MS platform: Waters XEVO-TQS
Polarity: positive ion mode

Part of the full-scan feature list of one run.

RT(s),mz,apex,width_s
282,363.050,2.1e7,174
282,408.482,2.0e7,86
282,408.167,1.9e7,90
282,408.230,1.8e7,98
284,408.041,1.9e7,102
284,407.915,1.7e7,90
284,403.441,1.4e7,22
284,403.126,1.2e7,8
286,389.515,2.3e7,184
286,366.264,1.3e7,12
288,325.682,1.7e7,78
288,407.852,1.5e7,26
290,363.176,2.3e7,178
290,363.428,2.2e7,174
290,267.643,2.1e7,172
290,363.113,2.1e7,174
290,363.491,2.0e7,180
290,269.345,1.9e7,74
290,269.282,1.9e7,90
290,269.408,1.8e7,84
290,269.156,1.8e7,98
290,269.030,1.7e7,80
290,461.411,1.2e7,14
292,362.987,2.2e7,166
292,363.554,2.1e7,168
296,269.471,1.7e7,64
296,268.967,1.6e7,88
298,241.553,2.3e7,152
298,269.219,1.9e7,100
298,269.093,1.8e7,86
298,330.156,1.4e7,24
300,331.480,1.9e7,182
302,260.522,2.1e7,8
302,261.405,1.9e7,8
302,212.564,1.7e7,40
302,331.354,1.2e7,28
306,91.427,1.4e7,28
306,325.682,1.4e7,14
308,211.681,2.1e7,42
310,373.888,2.2e7,152
310,374.644,2.1e7,156
310,373.825,1.9e7,168
310,346.729,1.8e7,138
312,374.581,2.1e7,162
312,373.762,1.9e7,162
314,347.359,1.5e7,40
314,347.422,1.4e7,22
316,330.408,1.5e7,38
316,330.219,1.4e7,34
318,317.805,1.6e7,42
318,347.107,1.6e7,48
318,330.471,1.5e7,40
320,318.120,1.9e7,122
320,306.651,1.8e7,60
320,347.485,1.5e7,20
320,346.981,1.5e7,36
320,368.091,1.3e7,14
322,318.372,2.1e7,114
322,318.309,2.0e7,114
322,318.057,2.0e7,104
322,375.968,1.7e7,52
322,330.282,1.7e7,40
324,317.994,2.0e7,88
324,318.246,1.9e7,116
324,373.699,1.5e7,46
326,358.198,2.1e7,84
326,376.283,2.0e7,98
326,376.220,1.9e7,40
326,358.261,1.9e7,86
326,317.931,1.8e7,116
328,358.450,2.1e7,84
328,358.009,2.0e7,58
328,358.135,2.0e7,60
328,358.324,2.0e7,58
328,375.842,2.0e7,42
328,358.387,2.0e7,44
328,376.157,1.9e7,64
328,376.409,1.9e7,92
328,376.346,1.9e7,100
328,376.472,1.9e7,46
328,318.435,1.9e7,90
328,376.031,1.8e7,46
328,375.905,1.7e7,44
328,347.296,1.7e7,82
328,358.576,1.7e7,36
328,347.233,1.6e7,48
328,317.742,1.5e7,18
330,318.183,1.9e7,116
330,358.072,1.9e7,38
330,376.535,1.8e7,22
330,376.094,1.8e7,46
330,357.946,1.6e7,26
330,375.779,1.6e7,12
332,317.868,1.7e7,58
334,320.074,1.8e7,30
336,358.513,2.0e7,68
336,320.452,1.5e7,20
338,320.389,1.9e7,38
338,320.137,1.8e7,42
338,320.200,1.7e7,30
338,320.326,1.7e7,32
338,320.263,1.7e7,30
338,319.822,1.7e7,20
338,320.515,1.4e7,16
340,430.032,2.3e7,199
340,430.095,2.3e7,195
340,430.158,2.2e7,207
340,429.969,2.0e7,201
340,429.843,1.9e7,78
340,347.611,1.6e7,78
340,320.011,1.6e7,22
340,429.780,1.6e7,52
340,319.885,1.5e7,16
342,429.906,2.1e7,70
342,401.677,1.6e7,52
342,319.948,1.5e7,22
346,402.811,1.3e7,20
348,430.662,1.5e7,30
350,408.293,1.2e7,22
352,124.959,1.8e7,32
352,373.699,1.4e7,22
354,125.211,1.9e7,26
354,125.148,1.8e7,34
354,125.337,1.7e7,16
354,124.770,1.6e7,26
354,124.833,1.6e7,38
354,124.707,1.6e7,24
356,125.274,1.8e7,28
356,125.022,1.8e7,40
356,124.896,1.8e7,26
356,125.085,1.8e7,40
356,330.408,1.3e7,30
358,376.094,1.3e7,56
360,358.072,1.3e7,28
362,376.472,1.2e7,12
362,366.453,1.2e7,28
364,330.534,1.3e7,24
366,245.146,1.5e7,8
366,347.233,1.4e7,20
366,347.359,1.4e7,14
366,269.156,1.3e7,54
368,374.707,1.3e7,18
370,461.411,1.5e7,22
372,461.348,1.5e7,76
374,327.510,1.5e7,88
374,269.408,1.4e7,22
376,369.351,1.7e7,10
376,369.225,1.7e7,10
376,369.162,1.6e7,8
376,369.099,1.6e7,8
376,369.036,1.5e7,8
376,358.387,1.3e7,32
378,96.595,1.9e7,26
378,369.414,1.7e7,8
378,369.477,1.6e7,8
378,327.447,1.5e7,94
378,268.841,1.3e7,26
378,269.093,1.3e7,22
380,97.415,1.6e7,14
380,269.282,1.4e7,36
380,408.104,1.3e7,24
380,408.482,1.2e7,16
382,408.356,1.2e7,12
384,269.219,1.4e7,24
384,358.324,1.4e7,14
384,389.641,1.3e7,70
384,358.513,1.3e7,18
386,347.296,1.5e7,44
386,347.359,1.4e7,40
386,211.681,1.3e7,30
388,347.044,1.6e7,48
388,330.282,1.5e7,34
388,347.170,1.4e7,48
388,269.030,1.3e7,34
388,346.918,1.3e7,44
390,330.345,1.6e7,60
390,376.157,1.4e7,32
390,376.220,1.4e7,46
390,317.868,1.3e7,20
390,376.472,1.2e7,36
390,375.968,1.2e7,30
392,123.572,2.3e7,10
392,124.391,2.2e7,10
392,347.107,1.5e7,82
392,346.792,1.4e7,40
392,317.994,1.4e7,34
394,347.233,1.5e7,46
394,346.855,1.2e7,38
398,430.599,1.1e7,28
408,279.176,9.1e6,12
412,408.293,1.3e7,12
412,408.230,1.1e7,16
412,278.924,9.4e6,18
414,331.417,1.7e7,16
414,279.050,8.5e6,20
416,267.643,1.2e7,16
416,429.906,1.0e7,24
416,269.282,8.3e6,20
424,381.072,1.5e7,16
424,380.946,1.3e7,12
424,409.301,1.3e7,16
424,380.883,1.3e7,12
424,409.238,1.2e7,32
424,408.986,1.2e7,38
424,409.049,1.2e7,54
424,408.671,9.9e6,28
424,408.860,9.8e6,30
424,409.364,9.8e6,28
424,408.545,9.6e6,26
428,112.416,1.3e7,38
428,114.685,1.0e7,36
430,122.564,2.3e7,8
430,113.046,2.1e7,42
430,112.920,2.1e7,28
430,112.731,2.0e7,26
430,112.857,2.0e7,26
430,112.668,1.9e7,48
430,113.109,1.9e7,42
430,112.794,1.9e7,42
430,112.605,1.8e7,44
430,112.542,1.8e7,24
430,112.479,1.5e7,38
430,113.172,1.4e7,48
430,114.874,1.1e7,40
430,280.688,1.1e7,10
430,114.622,1.0e7,36
430,114.937,1.0e7,40
430,115.000,1.0e7,40
430,115.063,9.9e6,34
430,114.496,9.4e6,16
430,114.559,9.0e6,30
430,115.126,8.6e6,30
430,280.373,8.0e6,10
430,112.353,7.8e6,16
432,112.983,2.0e7,48
432,114.748,1.2e7,32
432,114.811,1.2e7,36
432,113.235,8.2e6,16
434,211.870,7.3e6,16
436,211.807,6.6e6,16
438,241.112,7.2e6,16
442,498.649,7.1e6,12
444,164.098,1.5e7,12
444,164.161,1.4e7,12
444,163.972,1.3e7,12
444,163.846,1.2e7,12
444,163.909,1.2e7,12
444,163.783,9.6e6,12
444,164.413,9.1e6,10
444,408.608,8.9e6,18
444,318.183,7.6e6,12
444,430.284,7.1e6,10
444,498.838,6.2e6,14
444,499.216,6.1e6,14
444,429.969,5.9e6,12
444,346.792,5.8e6,8
446,164.035,1.6e7,12
446,164.224,1.5e7,12
446,164.287,1.3e7,12
446,95.272,1.2e7,8
446,163.720,1.1e7,12
446,164.350,1.1e7,12
446,95.146,1.1e7,22
446,408.923,1.1e7,32
446,163.657,1.0e7,10
446,409.175,9.3e6,18
446,408.734,9.3e6,16
446,408.797,8.4e6,18
448,498.712,5.7e6,12
454,122.942,2.3e7,8
454,122.690,2.2e7,10
454,123.131,2.2e7,12
454,122.753,2.1e7,8
454,319.444,2.1e7,12
454,122.564,2.1e7,8
454,122.627,1.9e7,8
454,122.501,1.9e7,8
454,320.389,1.6e7,12
454,319.381,1.1e7,10
456,122.879,2.3e7,10
456,290.645,2.3e7,10
456,290.960,2.2e7,14
456,290.897,2.2e7,8
456,290.771,1.9e7,10
456,291.023,1.9e7,12
460,346.603,8.4e6,8
460,388.948,8.1e6,8
460,348.557,7.5e6,8
462,347.800,8.4e6,10
468,259.136,1.5e7,8
468,259.010,1.4e7,8
468,258.884,1.4e7,8
468,259.073,1.4e7,8
468,258.821,1.3e7,8
468,258.758,1.2e7,10
468,258.632,1.2e7,8
468,259.199,1.2e7,14
468,259.262,1.0e7,14
468,488.252,9.6e6,14
470,282.201,2.2e7,12
470,282.138,2.1e7,12
470,281.949,2.1e7,14
470,281.823,1.9e7,14
470,258.695,1.2e7,8
472,245.524,2.3e7,16
472,302.492,2.3e7,8
472,409.112,8.8e6,16
474,303.248,2.3e7,14
474,376.472,2.2e7,16
474,303.311,2.1e7,12
474,246.406,1.9e7,16
474,376.409,1.2e7,34
476,282.390,1.3e7,12
478,281.634,2.0e7,14
478,281.697,1.9e7,12
478,281.760,1.8e7,12
478,282.264,1.7e7,12
478,282.327,1.7e7,14
486,488.567,9.0e6,100
486,362.924,7.9e6,90
488,411.948,1.7e7,8
488,412.263,1.5e7,8
488,412.200,1.5e7,10
488,412.074,1.5e7,8
488,411.885,1.4e7,8
488,412.137,1.4e7,8
488,409.049,1.3e7,64
488,409.175,1.3e7,154
488,411.696,1.3e7,8
488,408.671,1.2e7,62
488,409.112,1.2e7,104
488,408.986,1.1e7,140
488,408.797,1.1e7,66
488,388.759,1.1e7,90
488,408.608,1.1e7,78
488,408.860,1.1e7,120
488,409.364,1.0e7,136
490,317.868,2.2e7,8
490,317.805,2.1e7,8
490,317.679,2.1e7,6
490,317.616,2.0e7,8
490,318.309,2.0e7,8
490,488.000,1.1e7,100
490,348.368,1.1e7,120
490,488.315,1.0e7,100
490,347.927,9.8e6,118
490,346.603,9.3e6,118
490,90.671,9.0e6,104
490,240.671,8.0e6,122
490,389.137,7.5e6,100
492,402.118,1.1e7,68
492,346.540,1.1e7,120
492,402.181,1.0e7,84
492,488.441,9.9e6,106
492,488.630,8.8e6,86
492,347.864,8.7e6,138
492,335.513,8.3e6,120
492,362.987,7.7e6,122
492,90.608,7.0e6,130
492,389.326,7.0e6,112
494,402.370,1.0e7,94
494,402.307,9.8e6,112
494,402.244,9.5e6,88
494,402.055,9.3e6,98
494,345.721,9.3e6,130
494,335.387,9.2e6,100
494,362.861,8.8e6,122
494,401.992,8.5e6,88
494,401.866,8.1e6,96
494,374.518,6.6e6,126
494,389.578,6.0e6,30
496,335.198,9.6e6,118
496,335.072,8.5e6,100
496,335.450,8.4e6,104
496,374.392,7.1e6,140
496,327.573,7.0e6,142
496,430.410,6.2e6,52
498,488.189,1.0e7,110
498,347.737,8.1e6,144
498,388.948,7.9e6,88
498,114.244,7.0e6,150
498,363.302,7.0e6,100
498,363.239,6.6e6,122
498,241.301,6.6e6,132
498,306.588,6.0e6,132
498,241.112,6.0e6,18
500,487.937,1.1e7,104
500,348.179,1.0e7,138
500,348.053,9.9e6,144
500,335.008,9.8e6,98
500,335.135,8.7e6,96
500,347.989,8.7e6,138
500,351.140,7.9e6,235
500,350.762,7.0e6,249
500,347.296,6.7e6,32
500,430.095,6.6e6,34
500,430.473,6.3e6,52
502,460.654,1.1e7,124
502,305.958,1.0e7,156
502,488.252,9.6e6,106
